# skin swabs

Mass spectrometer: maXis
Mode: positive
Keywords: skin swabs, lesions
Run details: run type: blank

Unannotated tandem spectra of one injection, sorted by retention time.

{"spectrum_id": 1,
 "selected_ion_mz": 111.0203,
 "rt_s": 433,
 "moz": [83.996, 99.908, 111.023],
 "height": [33, 11, 100]}

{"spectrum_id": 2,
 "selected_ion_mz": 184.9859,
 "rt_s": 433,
 "moz": [117.983, 118.946, 127.974, 143.959, 160.983, 161.100, 161.969, 167.141, 169.085],
 "height": [22, 24, 35, 100, 14, 23, 13, 21, 22]}

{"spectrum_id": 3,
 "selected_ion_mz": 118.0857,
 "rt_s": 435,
 "moz": [118.087, 118.127, 118.473],
 "height": [100, 11, 4]}

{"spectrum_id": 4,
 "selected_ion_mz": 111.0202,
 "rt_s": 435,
 "moz": [87.007, 91.005, 98.007, 100.955, 111.023],
 "height": [56, 69, 100, 76, 77]}

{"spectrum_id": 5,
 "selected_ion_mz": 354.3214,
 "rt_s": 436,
 "moz": [80.948, 99.060, 101.060, 111.063, 148.070, 162.106, 248.853, 331.306, 332.306, 354.323],
 "height": [13, 21, 12, 17, 12, 16, 13, 100, 35, 77]}

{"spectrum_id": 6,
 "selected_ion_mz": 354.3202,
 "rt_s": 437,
 "moz": [131.089, 140.088, 226.110, 295.282, 313.287, 317.002, 328.943, 331.302, 332.309, 354.319],
 "height": [17, 9, 9, 17, 29, 8, 9, 67, 34, 100]}

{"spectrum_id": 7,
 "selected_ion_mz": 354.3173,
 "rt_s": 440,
 "moz": [80.947, 113.074, 228.119, 295.282, 298.981, 313.292, 313.317, 331.299, 336.305, 354.318],
 "height": [9, 11, 10, 10, 9, 11, 12, 75, 14, 100]}

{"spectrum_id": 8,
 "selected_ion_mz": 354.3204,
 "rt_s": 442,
 "moz": [75.025, 113.078, 147.081, 295.278, 313.288, 331.303, 332.303, 349.313, 352.174, 354.320],
 "height": [11, 29, 16, 12, 19, 75, 16, 11, 11, 100]}

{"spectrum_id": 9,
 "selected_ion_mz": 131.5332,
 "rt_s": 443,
 "moz": [108.966, 111.020, 112.018, 113.963, 117.962, 118.967],
 "height": [50, 85, 100, 41, 35, 45]}

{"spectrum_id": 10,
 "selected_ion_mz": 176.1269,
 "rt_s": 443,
 "moz": [133.929, 135.928, 153.946, 176.127],
 "height": [25, 30, 30, 100]}

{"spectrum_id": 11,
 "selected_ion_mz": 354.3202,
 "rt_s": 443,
 "moz": [93.039, 99.062, 158.961, 170.095, 313.290, 314.292, 331.299, 332.306, 333.296, 354.323],
 "height": [10, 8, 9, 7, 33, 9, 45, 19, 8, 100]}

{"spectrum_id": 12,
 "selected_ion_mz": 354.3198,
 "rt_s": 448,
 "moz": [87.059, 99.063, 102.043, 113.077, 117.074, 206.139, 313.294, 331.302, 331.922, 354.319],
 "height": [10, 11, 9, 10, 16, 7, 22, 77, 10, 100]}

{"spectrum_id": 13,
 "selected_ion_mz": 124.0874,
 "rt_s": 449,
 "moz": [115.968, 124.088],
 "height": [4, 100]}

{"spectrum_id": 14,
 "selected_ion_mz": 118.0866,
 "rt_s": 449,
 "moz": [109.924, 118.086],
 "height": [5, 100]}

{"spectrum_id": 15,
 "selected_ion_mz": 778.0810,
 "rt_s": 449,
 "moz": [218.083, 259.257, 378.842, 388.976, 446.905, 472.084, 693.984, 695.010, 736.044, 778.081],
 "height": [36, 26, 26, 25, 26, 29, 100, 33, 37, 46]}

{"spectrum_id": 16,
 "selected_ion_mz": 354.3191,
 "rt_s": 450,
 "moz": [117.072, 131.089, 139.147, 147.086, 295.310, 313.293, 331.301, 331.350, 332.311, 354.319],
 "height": [12, 31, 13, 12, 14, 56, 73, 25, 13, 100]}

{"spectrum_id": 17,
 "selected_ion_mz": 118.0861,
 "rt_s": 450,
 "moz": [108.022, 118.087],
 "height": [32, 100]}

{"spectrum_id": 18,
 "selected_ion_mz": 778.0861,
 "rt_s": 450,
 "moz": [297.930, 541.981, 561.968, 600.734, 693.990, 694.035, 736.034, 736.099, 761.909, 778.094],
 "height": [18, 23, 18, 23, 100, 35, 33, 17, 18, 25]}

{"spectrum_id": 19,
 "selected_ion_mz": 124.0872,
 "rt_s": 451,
 "moz": [123.096, 123.841, 123.971, 124.035, 124.087, 124.120],
 "height": [13, 9, 6, 6, 100, 4]}

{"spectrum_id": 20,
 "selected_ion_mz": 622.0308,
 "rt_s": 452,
 "moz": [226.913, 230.016, 245.938, 268.985, 289.997, 329.960, 393.974, 478.001, 540.007, 622.033],
 "height": [9, 8, 13, 9, 8, 9, 9, 10, 9, 100]}

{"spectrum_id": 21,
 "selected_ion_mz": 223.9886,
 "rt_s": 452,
 "moz": [138.968, 141.936, 155.978, 177.966, 182.975, 200.954, 200.976, 201.973],
 "height": [33, 25, 22, 23, 27, 15, 100, 31]}

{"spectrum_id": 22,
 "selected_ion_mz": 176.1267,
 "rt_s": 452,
 "moz": [94.897, 133.933, 153.945, 176.130],
 "height": [24, 15, 19, 100]}

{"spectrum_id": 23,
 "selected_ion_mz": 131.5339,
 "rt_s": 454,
 "moz": [100.946, 110.021, 111.019, 113.961, 120.023],
 "height": [6, 39, 100, 14, 47]}

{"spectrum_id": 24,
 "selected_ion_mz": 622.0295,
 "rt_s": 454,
 "moz": [149.945, 248.041, 331.946, 351.961, 376.943, 393.969, 527.873, 547.765, 558.031, 622.029],
 "height": [5, 4, 6, 7, 5, 9, 5, 4, 5, 100]}

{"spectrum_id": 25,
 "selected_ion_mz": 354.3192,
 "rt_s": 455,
 "moz": [101.041, 113.079, 127.092, 129.117, 173.153, 295.277, 331.302, 332.304, 352.356, 354.317],
 "height": [12, 10, 6, 7, 8, 9, 69, 34, 9, 100]}

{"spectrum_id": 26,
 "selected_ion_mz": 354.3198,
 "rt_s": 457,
 "moz": [93.041, 101.041, 129.075, 243.211, 311.107, 313.294, 331.302, 332.306, 349.324, 354.318],
 "height": [7, 9, 12, 6, 7, 12, 43, 17, 7, 100]}

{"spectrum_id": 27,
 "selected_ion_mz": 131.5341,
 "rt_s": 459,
 "moz": [90.503, 91.505, 110.865, 111.385, 112.019, 120.529],
 "height": [50, 33, 43, 26, 100, 52]}

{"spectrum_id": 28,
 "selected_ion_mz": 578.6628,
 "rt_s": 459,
 "moz": [270.949, 315.251, 341.741, 368.707, 474.899, 509.623, 515.286, 519.116, 576.533, 578.654],
 "height": [4, 6, 5, 4, 7, 4, 7, 5, 6, 100]}

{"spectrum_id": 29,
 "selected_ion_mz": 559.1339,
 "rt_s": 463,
 "moz": [107.968, 299.064, 317.083, 346.768, 372.103, 373.101, 375.115, 376.085, 407.948, 559.131],
 "height": [12, 9, 10, 13, 11, 20, 16, 11, 11, 100]}

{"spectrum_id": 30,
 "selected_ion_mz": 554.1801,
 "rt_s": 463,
 "moz": [207.035, 223.065, 225.044, 267.004, 285.014, 299.071, 355.072, 356.067, 371.102, 372.117],
 "height": [27, 62, 27, 42, 50, 31, 77, 48, 100, 28]}

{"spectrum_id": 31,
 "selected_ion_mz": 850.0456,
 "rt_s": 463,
 "moz": [123.962, 406.952, 447.712, 521.833, 563.962, 564.963, 808.002, 808.996, 815.250, 850.038],
 "height": [16, 19, 14, 15, 13, 17, 100, 31, 14, 34]}

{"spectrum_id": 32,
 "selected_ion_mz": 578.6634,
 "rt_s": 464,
 "moz": [197.060, 273.254, 298.347, 342.123, 348.177, 401.277, 484.736, 484.978, 557.357, 578.661],
 "height": [12, 7, 19, 7, 5, 6, 9, 6, 6, 100]}

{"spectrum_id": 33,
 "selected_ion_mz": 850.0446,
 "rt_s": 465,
 "moz": [278.969, 299.917, 523.969, 564.974, 655.979, 807.680, 808.003, 809.016, 815.628, 827.848],
 "height": [12, 11, 12, 12, 17, 12, 100, 30, 14, 15]}

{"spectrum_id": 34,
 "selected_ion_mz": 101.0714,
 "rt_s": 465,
 "moz": [100.509, 101.003, 101.071, 101.114, 101.153],
 "height": [33, 19, 100, 17, 4]}

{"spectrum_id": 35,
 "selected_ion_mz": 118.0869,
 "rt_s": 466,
 "moz": [110.010, 118.088],
 "height": [11, 100]}

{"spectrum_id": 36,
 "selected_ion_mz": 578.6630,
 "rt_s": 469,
 "moz": [243.058, 247.119, 266.145, 297.866, 323.209, 326.765, 327.375, 354.843, 411.012, 578.658],
 "height": [5, 5, 9, 6, 7, 4, 8, 6, 4, 100]}

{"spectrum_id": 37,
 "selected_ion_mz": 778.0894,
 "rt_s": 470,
 "moz": [242.841, 297.944, 409.947, 487.773, 661.313, 693.993, 736.026, 736.105, 737.022, 778.101],
 "height": [17, 11, 13, 11, 12, 100, 18, 19, 18, 18]}

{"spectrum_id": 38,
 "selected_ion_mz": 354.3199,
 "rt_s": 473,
 "moz": [117.073, 125.133, 131.089, 139.146, 147.084, 296.290, 313.297, 331.303, 332.306, 354.317],
 "height": [7, 6, 4, 5, 5, 5, 9, 66, 13, 100]}

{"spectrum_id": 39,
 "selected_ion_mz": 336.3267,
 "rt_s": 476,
 "moz": [95.085, 151.147, 157.140, 171.042, 210.875, 217.197, 273.880, 277.255, 319.295, 336.322],
 "height": [22, 27, 20, 31, 24, 27, 23, 22, 36, 100]}

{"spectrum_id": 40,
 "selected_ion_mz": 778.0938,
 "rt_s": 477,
 "moz": [245.123, 319.938, 340.010, 344.994, 350.025, 355.958, 359.049, 693.996, 695.002, 736.030],
 "height": [21, 21, 21, 26, 20, 22, 24, 100, 41, 51]}

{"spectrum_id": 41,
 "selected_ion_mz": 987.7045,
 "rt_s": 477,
 "moz": [173.132, 215.179, 255.210, 257.225, 259.242, 260.241, 683.469, 685.470, 687.497, 701.471],
 "height": [69, 21, 30, 42, 100, 15, 19, 24, 24, 19]}

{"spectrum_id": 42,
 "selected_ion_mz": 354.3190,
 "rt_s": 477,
 "moz": [77.007, 100.064, 103.055, 113.080, 117.070, 313.295, 331.302, 332.302, 333.295, 354.321],
 "height": [6, 5, 5, 8, 7, 27, 89, 8, 5, 100]}

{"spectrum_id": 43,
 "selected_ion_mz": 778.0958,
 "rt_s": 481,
 "moz": [162.905, 357.947, 373.991, 429.953, 449.949, 566.982, 693.983, 704.575, 719.593, 778.093],
 "height": [19, 17, 23, 18, 17, 17, 100, 17, 17, 36]}

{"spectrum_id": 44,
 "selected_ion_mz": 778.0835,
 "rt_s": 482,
 "moz": [139.048, 296.016, 348.974, 407.728, 624.624, 670.464, 693.992, 694.196, 695.009, 736.046],
 "height": [14, 21, 16, 15, 18, 19, 100, 14, 30, 15]}

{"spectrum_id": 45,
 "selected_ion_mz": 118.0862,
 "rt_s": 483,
 "moz": [117.942, 118.086],
 "height": [14, 100]}

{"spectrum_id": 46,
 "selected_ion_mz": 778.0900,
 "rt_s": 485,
 "moz": [297.935, 561.960, 592.019, 594.676, 616.891, 694.005, 694.986, 733.593, 736.049, 778.079],
 "height": [30, 32, 20, 21, 23, 100, 31, 17, 17, 41]}

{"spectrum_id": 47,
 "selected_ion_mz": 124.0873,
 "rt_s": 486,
 "moz": [83.060, 124.087],
 "height": [5, 100]}

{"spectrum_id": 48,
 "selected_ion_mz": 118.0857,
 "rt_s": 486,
 "moz": [111.982, 118.087],
 "height": [16, 100]}

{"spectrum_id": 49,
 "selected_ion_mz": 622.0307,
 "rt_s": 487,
 "moz": [225.987, 228.083, 289.947, 331.953, 477.010, 540.003, 541.019, 561.051, 620.417, 622.031],
 "height": [7, 6, 10, 12, 8, 9, 6, 7, 6, 100]}

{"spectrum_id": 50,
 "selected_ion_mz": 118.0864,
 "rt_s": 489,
 "moz": [100.035, 118.087],
 "height": [12, 100]}

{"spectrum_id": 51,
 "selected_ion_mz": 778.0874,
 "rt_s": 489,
 "moz": [228.911, 268.008, 291.214, 305.988, 429.941, 439.991, 561.979, 693.990, 736.050, 739.851],
 "height": [16, 18, 17, 21, 17, 22, 15, 100, 21, 17]}

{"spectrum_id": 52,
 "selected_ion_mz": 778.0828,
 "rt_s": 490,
 "moz": [215.976, 297.925, 429.954, 449.956, 541.959, 561.981, 693.991, 736.031, 736.164, 778.088],
 "height": [21, 33, 22, 16, 21, 26, 100, 22, 17, 56]}

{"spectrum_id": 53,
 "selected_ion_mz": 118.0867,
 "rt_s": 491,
 "moz": [89.905, 118.086],
 "height": [19, 100]}

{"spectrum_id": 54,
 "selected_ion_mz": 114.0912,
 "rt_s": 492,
 "moz": [113.072, 114.092],
 "height": [61, 100]}

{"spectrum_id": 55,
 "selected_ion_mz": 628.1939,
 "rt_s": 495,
 "moz": [223.066, 224.061, 281.052, 297.089, 299.065, 355.066, 371.103, 372.107, 373.101, 445.112],
 "height": [30, 11, 15, 12, 10, 22, 100, 23, 11, 19]}

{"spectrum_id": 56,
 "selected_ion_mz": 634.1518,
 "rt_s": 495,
 "moz": [207.030, 282.050, 303.063, 357.060, 359.059, 360.084, 446.664, 506.752, 616.156, 634.153],
 "height": [13, 17, 15, 20, 16, 14, 14, 20, 16, 100]}

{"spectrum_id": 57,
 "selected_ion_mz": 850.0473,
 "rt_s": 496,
 "moz": [228.927, 416.959, 544.935, 577.823, 655.969, 675.976, 807.992, 808.998, 809.043, 850.043],
 "height": [9, 9, 8, 10, 10, 12, 100, 11, 9, 31]}

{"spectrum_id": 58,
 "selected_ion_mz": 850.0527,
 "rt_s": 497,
 "moz": [299.939, 408.258, 431.944, 476.922, 646.714, 675.996, 679.984, 807.996, 809.000, 850.055],
 "height": [11, 11, 13, 8, 8, 14, 9, 100, 19, 24]}

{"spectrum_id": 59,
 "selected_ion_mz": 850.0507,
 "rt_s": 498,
 "moz": [287.996, 319.936, 391.932, 451.961, 777.770, 807.995, 809.012, 810.002, 831.578, 850.056],
 "height": [8, 10, 6, 6, 7, 100, 16, 8, 10, 20]}

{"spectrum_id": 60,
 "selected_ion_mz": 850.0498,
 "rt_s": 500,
 "moz": [214.183, 236.967, 319.936, 393.290, 523.955, 543.971, 677.024, 807.999, 809.002, 850.046],
 "height": [10, 12, 12, 11, 9, 16, 15, 100, 30, 35]}

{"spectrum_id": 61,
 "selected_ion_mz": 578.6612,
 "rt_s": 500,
 "moz": [282.067, 298.348, 326.372, 333.812, 360.313, 377.022, 536.557, 561.892, 578.661],
 "height": [4, 4, 9, 1, 3, 3, 6, 2, 100]}

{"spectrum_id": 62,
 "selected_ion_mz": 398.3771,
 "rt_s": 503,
 "moz": [129.054, 184.966, 190.058, 190.903, 338.346, 339.348, 339.422, 353.137, 381.348, 396.306],
 "height": [12, 17, 15, 11, 100, 33, 13, 17, 12, 16]}

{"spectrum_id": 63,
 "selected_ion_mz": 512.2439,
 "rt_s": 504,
 "moz": [179.987, 216.010, 223.975, 241.988, 242.989, 259.997, 354.112, 355.122, 372.129, 512.242],
 "height": [32, 12, 21, 73, 22, 73, 36, 19, 40, 100]}

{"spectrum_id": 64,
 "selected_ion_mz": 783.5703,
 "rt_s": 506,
 "moz": [301.143, 393.301, 394.311, 395.301, 413.262, 414.277, 415.264, 440.012, 468.333, 780.650],
 "height": [7, 100, 21, 7, 44, 7, 12, 9, 7, 8]}

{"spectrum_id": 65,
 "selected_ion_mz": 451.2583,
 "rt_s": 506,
 "moz": [82.946, 133.081, 229.129, 240.145, 386.964, 391.819, 393.301, 394.306, 434.328, 449.275],
 "height": [9, 12, 8, 7, 14, 11, 100, 24, 11, 12]}

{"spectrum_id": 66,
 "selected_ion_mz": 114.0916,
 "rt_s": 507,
 "moz": [113.090, 114.094, 114.298, 114.346],
 "height": [31, 100, 7, 5]}

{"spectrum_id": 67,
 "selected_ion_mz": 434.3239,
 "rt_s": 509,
 "moz": [151.859, 179.004, 191.977, 196.005, 253.035, 305.137, 377.320, 393.295, 394.290, 412.845],
 "height": [36, 23, 23, 18, 34, 21, 33, 100, 40, 18]}

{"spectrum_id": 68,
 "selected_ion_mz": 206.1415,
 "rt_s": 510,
 "moz": [76.079, 166.523, 206.142],
 "height": [17, 4, 100]}

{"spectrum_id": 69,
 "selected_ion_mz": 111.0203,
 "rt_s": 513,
 "moz": [110.023, 110.053, 111.064, 111.088],
 "height": [32, 18, 100, 57]}

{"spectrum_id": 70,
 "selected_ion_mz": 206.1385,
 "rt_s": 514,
 "moz": [170.116, 206.141],
 "height": [19, 100]}

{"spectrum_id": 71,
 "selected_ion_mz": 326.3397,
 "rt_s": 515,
 "moz": [97.104, 261.895, 267.009, 269.193, 278.178, 279.943, 284.913, 285.295, 307.302, 326.341],
 "height": [25, 14, 22, 20, 15, 9, 19, 15, 23, 100]}

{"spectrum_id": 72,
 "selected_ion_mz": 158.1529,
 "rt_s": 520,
 "moz": [114.055, 116.044, 127.039],
 "height": [72, 100, 24]}

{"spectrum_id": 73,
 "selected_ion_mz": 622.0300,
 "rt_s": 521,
 "moz": [287.944, 351.954, 382.895, 393.973, 413.980, 455.991, 477.983, 540.018, 553.575, 622.029],
 "height": [6, 8, 7, 6, 11, 8, 9, 16, 7, 100]}

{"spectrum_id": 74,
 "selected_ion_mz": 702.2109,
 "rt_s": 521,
 "moz": [223.065, 266.997, 281.048, 297.081, 341.022, 355.070, 371.103, 372.105, 429.092, 445.120],
 "height": [26, 26, 25, 28, 23, 51, 100, 28, 22, 57]}

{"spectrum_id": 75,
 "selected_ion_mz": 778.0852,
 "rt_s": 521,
 "moz": [150.132, 175.154, 177.065, 259.933, 272.165, 420.999, 693.991, 695.392, 736.035, 778.095],
 "height": [12, 18, 15, 13, 12, 18, 100, 12, 23, 36]}

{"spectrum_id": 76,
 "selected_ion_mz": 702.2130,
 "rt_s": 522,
 "moz": [223.065, 266.995, 281.052, 341.016, 355.072, 371.105, 372.108, 429.085, 445.120, 446.121],
 "height": [25, 22, 34, 33, 42, 100, 43, 56, 45, 22]}

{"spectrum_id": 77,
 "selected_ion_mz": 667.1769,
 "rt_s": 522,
 "moz": [227.030, 341.017, 343.025, 355.072, 359.031, 371.081, 429.085, 430.098, 431.089, 446.123],
 "height": [29, 49, 31, 49, 44, 36, 100, 43, 31, 30]}

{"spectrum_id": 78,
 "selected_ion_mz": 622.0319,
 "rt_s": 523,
 "moz": [171.028, 214.978, 227.926, 228.960, 235.125, 413.970, 415.983, 477.995, 540.010, 622.028],
 "height": [8, 8, 8, 9, 7, 9, 11, 8, 12, 100]}

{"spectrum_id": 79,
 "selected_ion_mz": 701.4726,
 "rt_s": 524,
 "moz": [173.131, 255.210, 257.224, 281.051, 297.084, 355.070, 356.072, 371.104, 420.290, 446.124],
 "height": [59, 100, 20, 21, 17, 40, 22, 41, 17, 20]}

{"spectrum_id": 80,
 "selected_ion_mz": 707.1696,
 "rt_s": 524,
 "moz": [155.030, 234.964, 249.994, 258.003, 259.243, 327.086, 393.285, 579.978, 622.048, 707.169],
 "height": [34, 20, 25, 20, 32, 26, 21, 65, 23, 100]}

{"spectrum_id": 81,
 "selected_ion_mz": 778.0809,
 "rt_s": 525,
 "moz": [216.173, 226.037, 233.178, 284.815, 372.097, 430.958, 610.290, 693.985, 736.031, 778.087],
 "height": [19, 16, 15, 20, 16, 16, 16, 100, 25, 46]}

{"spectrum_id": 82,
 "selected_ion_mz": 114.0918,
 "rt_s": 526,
 "moz": [91.499, 114.093],
 "height": [9, 100]}

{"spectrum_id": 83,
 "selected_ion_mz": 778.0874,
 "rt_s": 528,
 "moz": [115.120, 117.091, 176.134, 441.283, 561.977, 693.995, 695.987, 736.037, 737.039, 778.076],
 "height": [20, 19, 15, 16, 28, 100, 20, 47, 14, 33]}

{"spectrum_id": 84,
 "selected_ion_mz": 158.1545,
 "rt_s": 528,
 "moz": [100.967, 101.104, 158.152],
 "height": [40, 37, 100]}

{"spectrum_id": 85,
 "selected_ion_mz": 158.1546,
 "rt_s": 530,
 "moz": [102.092, 141.125, 158.154],
 "height": [22, 19, 100]}

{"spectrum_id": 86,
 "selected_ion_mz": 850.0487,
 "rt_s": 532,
 "moz": [227.929, 245.958, 283.063, 355.069, 496.938, 543.955, 675.978, 808.000, 809.016, 850.047],
 "height": [7, 9, 9, 11, 8, 21, 10, 100, 20, 28]}

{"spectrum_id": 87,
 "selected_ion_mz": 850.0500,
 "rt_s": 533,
 "moz": [228.909, 236.967, 339.932, 543.969, 563.981, 675.972, 808.007, 808.123, 809.010, 850.054],
 "height": [9, 16, 11, 22, 11, 24, 100, 14, 14, 33]}

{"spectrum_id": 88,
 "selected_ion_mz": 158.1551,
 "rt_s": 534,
 "moz": [102.094, 148.780, 158.154],
 "height": [12, 19, 100]}

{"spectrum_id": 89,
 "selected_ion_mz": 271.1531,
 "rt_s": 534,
 "moz": [108.090, 190.902, 190.934, 212.176, 228.146, 230.121, 269.132, 271.155],
 "height": [10, 5, 13, 4, 7, 6, 14, 100]}

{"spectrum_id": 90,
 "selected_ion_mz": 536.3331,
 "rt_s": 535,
 "moz": [253.041, 254.048, 283.281, 299.305, 309.100, 365.170, 407.198, 421.238, 477.293, 533.433],
 "height": [43, 24, 20, 21, 73, 84, 21, 30, 100, 18]}

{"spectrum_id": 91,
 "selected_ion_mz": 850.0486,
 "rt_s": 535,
 "moz": [321.930, 348.895, 463.000, 543.953, 585.382, 628.827, 675.972, 808.000, 809.001, 850.057],
 "height": [15, 14, 15, 17, 15, 13, 16, 100, 53, 56]}

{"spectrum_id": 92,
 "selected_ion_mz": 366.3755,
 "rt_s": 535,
 "moz": [83.086, 107.964, 138.103, 163.089, 223.208, 237.096, 281.136, 297.842, 330.019, 366.370],
 "height": [28, 23, 15, 18, 13, 15, 24, 14, 15, 100]}

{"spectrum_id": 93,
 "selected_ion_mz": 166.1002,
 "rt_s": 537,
 "moz": [83.060, 106.036, 124.089, 124.964, 148.092, 166.098],
 "height": [17, 4, 15, 14, 4, 100]}

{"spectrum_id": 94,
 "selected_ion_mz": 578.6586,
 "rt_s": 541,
 "moz": [179.120, 249.026, 266.133, 299.299, 327.976, 491.922, 503.130, 535.521, 575.407, 578.661],
 "height": [3, 4, 4, 4, 4, 3, 4, 6, 4, 100]}

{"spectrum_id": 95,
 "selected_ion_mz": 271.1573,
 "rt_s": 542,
 "moz": [131.084, 160.096, 204.127, 212.101, 228.146, 228.224, 229.102, 271.157],
 "height": [24, 20, 37, 36, 26, 7, 19, 100]}

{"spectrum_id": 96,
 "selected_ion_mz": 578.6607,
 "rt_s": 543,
 "moz": [117.087, 184.893, 281.293, 282.280, 323.312, 324.288, 326.377, 346.773, 394.354, 578.662],
 "height": [4, 4, 5, 4, 6, 5, 7, 5, 4, 100]}

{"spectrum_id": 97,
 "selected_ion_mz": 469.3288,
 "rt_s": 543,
 "moz": [84.082, 259.126, 305.878, 314.763, 367.185, 383.204, 403.919, 467.301, 467.350, 469.331],
 "height": [17, 9, 8, 9, 11, 10, 10, 9, 11, 100]}

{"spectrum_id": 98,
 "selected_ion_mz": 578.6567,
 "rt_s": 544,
 "moz": [181.125, 250.041, 261.141, 282.277, 296.264, 296.330, 298.346, 326.366, 575.408, 578.661],
 "height": [4, 4, 4, 6, 4, 5, 8, 4, 5, 100]}

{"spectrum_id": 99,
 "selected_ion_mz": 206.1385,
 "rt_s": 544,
 "moz": [188.012, 206.141],
 "height": [18, 100]}

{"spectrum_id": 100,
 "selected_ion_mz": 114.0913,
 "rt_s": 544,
 "moz": [113.073, 114.092, 114.458],
 "height": [16, 100, 2]}

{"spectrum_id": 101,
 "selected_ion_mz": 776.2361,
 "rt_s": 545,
 "moz": [281.051, 297.080, 355.073, 371.107, 372.103, 445.123, 446.119, 503.109, 693.985, 736.030],
 "height": [58, 52, 100, 78, 72, 86, 52, 47, 81, 59]}

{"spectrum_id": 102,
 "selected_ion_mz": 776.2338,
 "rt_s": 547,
 "moz": [281.049, 299.061, 341.019, 355.069, 359.026, 371.101, 372.100, 445.118, 503.110, 693.995],
 "height": [25, 19, 21, 48, 18, 100, 23, 41, 18, 23]}

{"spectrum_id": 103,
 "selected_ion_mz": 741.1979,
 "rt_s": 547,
 "moz": [149.048, 281.054, 299.061, 342.020, 355.077, 359.032, 416.044, 429.092, 503.105, 504.111],
 "height": [21, 43, 100, 24, 33, 55, 18, 50, 68, 32]}

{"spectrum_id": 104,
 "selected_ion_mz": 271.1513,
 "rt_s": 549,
 "moz": [123.075, 167.140, 217.179, 256.992, 271.154],
 "height": [18, 15, 9, 15, 100]}

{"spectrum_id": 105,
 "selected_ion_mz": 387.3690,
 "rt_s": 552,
 "moz": [97.102, 99.120, 192.085, 201.168, 218.081, 219.174, 321.905, 387.364],
 "height": [16, 40, 14, 11, 17, 18, 13, 100]}

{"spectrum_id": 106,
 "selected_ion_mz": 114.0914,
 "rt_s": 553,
 "moz": [113.108, 114.058, 114.090, 114.110],
 "height": [13, 3, 100, 24]}

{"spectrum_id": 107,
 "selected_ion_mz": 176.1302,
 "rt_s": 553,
 "moz": [133.928, 135.926, 151.938, 171.945],
 "height": [15, 96, 100, 49]}

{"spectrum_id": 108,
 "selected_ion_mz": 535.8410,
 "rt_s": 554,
 "moz": [281.297, 282.279, 291.813, 299.317, 318.789, 336.800, 408.782, 449.779, 471.804, 489.819],
 "height": [35, 100, 18, 35, 18, 22, 43, 20, 21, 37]}

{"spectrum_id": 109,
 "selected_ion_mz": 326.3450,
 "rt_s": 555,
 "moz": [196.056, 225.177, 246.022, 261.897, 261.929, 267.846, 283.272, 286.894, 307.098, 326.340],
 "height": [9, 25, 13, 15, 21, 14, 22, 18, 8, 100]}

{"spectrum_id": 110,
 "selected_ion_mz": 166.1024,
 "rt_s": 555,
 "moz": [148.087],
 "height": [100]}

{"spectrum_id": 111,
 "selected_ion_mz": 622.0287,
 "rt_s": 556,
 "moz": [190.899, 274.929, 334.937, 393.297, 394.296, 451.368, 477.989, 540.001, 619.431, 622.031],
 "height": [9, 10, 9, 8, 9, 9, 9, 13, 7, 100]}

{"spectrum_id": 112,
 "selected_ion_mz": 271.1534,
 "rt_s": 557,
 "moz": [83.057, 132.069, 213.190, 225.073, 227.252, 230.107, 230.140, 269.160, 271.153],
 "height": [28, 32, 27, 5, 23, 7, 6, 21, 100]}

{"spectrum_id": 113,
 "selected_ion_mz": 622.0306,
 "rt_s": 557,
 "moz": [226.107, 228.908, 351.969, 361.329, 373.982, 389.984, 413.968, 540.007, 604.511, 622.034],
 "height": [16, 13, 13, 13, 25, 15, 18, 21, 14, 100]}

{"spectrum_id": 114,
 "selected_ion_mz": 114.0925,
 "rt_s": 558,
 "moz": [113.067, 114.091],
 "height": [4, 100]}

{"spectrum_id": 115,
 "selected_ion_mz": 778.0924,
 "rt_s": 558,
 "moz": [167.142, 231.912, 297.927, 373.099, 504.113, 608.982, 693.979, 694.988, 736.035, 758.097],
 "height": [30, 26, 27, 34, 42, 24, 100, 27, 39, 24]}

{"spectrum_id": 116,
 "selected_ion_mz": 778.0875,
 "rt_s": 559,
 "moz": [215.972, 541.966, 615.032, 693.982, 695.014, 736.061, 736.105, 737.038, 741.538, 778.085],
 "height": [14, 14, 15, 100, 36, 20, 16, 15, 14, 33]}

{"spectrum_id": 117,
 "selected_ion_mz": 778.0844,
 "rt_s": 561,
 "moz": [147.066, 209.048, 218.966, 371.106, 378.873, 581.964, 693.990, 695.009, 736.045, 778.078],
 "height": [21, 19, 17, 24, 17, 20, 100, 27, 50, 76]}

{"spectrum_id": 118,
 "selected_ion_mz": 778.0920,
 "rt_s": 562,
 "moz": [277.144, 337.940, 355.067, 371.130, 372.117, 575.484, 693.992, 695.005, 736.040, 778.088],
 "height": [11, 12, 13, 10, 15, 11, 100, 17, 40, 28]}
